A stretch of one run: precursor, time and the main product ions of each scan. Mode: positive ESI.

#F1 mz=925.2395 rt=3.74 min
moz: [922.0086, 301.0714, 923.0105, 463.1231, 302.0741, 464.1268]
intensity: [100, 31, 21, 15, 7, 4]

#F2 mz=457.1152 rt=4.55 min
moz: [174.9700, 218.9590, 260.9689, 200.9495, 132.9593, 192.9777, 150.9700, 172.9745, 278.9802, 175.9726, 216.9781, 162.9707, 258.9739, 156.9583, 144.9601, 219.9637, 230.9568, 186.9674, 242.9598]
intensity: [100, 30, 18, 18, 15, 14, 12, 10, 8, 8, 7, 5, 5, 4, 4, 4, 4, 4, 4]

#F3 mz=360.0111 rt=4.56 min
moz: [174.9683, 218.9579, 132.9600, 150.9715, 192.9814, 162.9687, 200.9478, 278.9770, 172.9758, 144.9618, 131.9524, 204.9783, 175.9740]
intensity: [100, 25, 20, 19, 15, 11, 9, 9, 7, 7, 6, 5, 5]

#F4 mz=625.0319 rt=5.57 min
moz: [622.0292, 623.0318, 540.0060, 477.9887, 558.0159]
intensity: [100, 18, 11, 4, 4]

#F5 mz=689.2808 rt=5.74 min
moz: [689.2815, 674.2594, 675.2552, 659.2537]
intensity: [100, 6, 6, 3]

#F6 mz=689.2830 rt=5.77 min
moz: [689.2827, 658.2568, 659.2657, 671.2706, 657.2526, 660.2676, 672.2690, 673.2737, 674.2606, 556.2041]
intensity: [100, 13, 9, 7, 7, 6, 5, 3, 3, 3]

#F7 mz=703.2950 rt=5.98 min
moz: [703.2992, 644.0087, 658.2654, 686.2932, 659.2674, 657.2583, 660.2674, 685.2938, 645.0059]
intensity: [100, 44, 19, 12, 11, 11, 9, 8, 7]

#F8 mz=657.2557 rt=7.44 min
moz: [597.2354, 598.2372, 569.2421, 657.2596, 599.2382, 570.2425, 600.2402, 629.2611, 654.2980, 469.1832, 569.1939, 631.2499, 571.2391, 495.1665, 496.1753, 529.2378, 655.2937, 572.2325, 630.2339, 628.2626, 509.1806]
intensity: [100, 55, 33, 30, 25, 13, 10, 9, 9, 8, 5, 4, 4, 4, 4, 3, 3, 3, 3, 3, 3]

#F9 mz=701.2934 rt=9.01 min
moz: [701.2961, 656.2702, 657.2629, 184.0724, 541.1810, 556.1922, 699.4841, 557.2192]
intensity: [100, 13, 13, 10, 9, 8, 6, 5]

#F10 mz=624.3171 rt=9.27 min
moz: [621.3078, 622.3109, 622.0286, 561.2863, 562.2894, 593.2778]
intensity: [100, 52, 26, 22, 10, 3]

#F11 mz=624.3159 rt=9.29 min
moz: [621.3079, 622.0291, 622.3116, 561.2865, 562.2893, 540.0062, 477.9891, 593.2756, 558.0176]
intensity: [100, 97, 50, 23, 10, 10, 4, 4, 4]

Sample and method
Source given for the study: food metagenome
Instrument: maXis
Preparation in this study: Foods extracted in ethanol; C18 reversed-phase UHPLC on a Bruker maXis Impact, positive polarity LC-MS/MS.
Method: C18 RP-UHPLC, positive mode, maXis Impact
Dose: 25x dilution
Material: food
Extract: ethanol
Study: FOOD Project - Plate 1
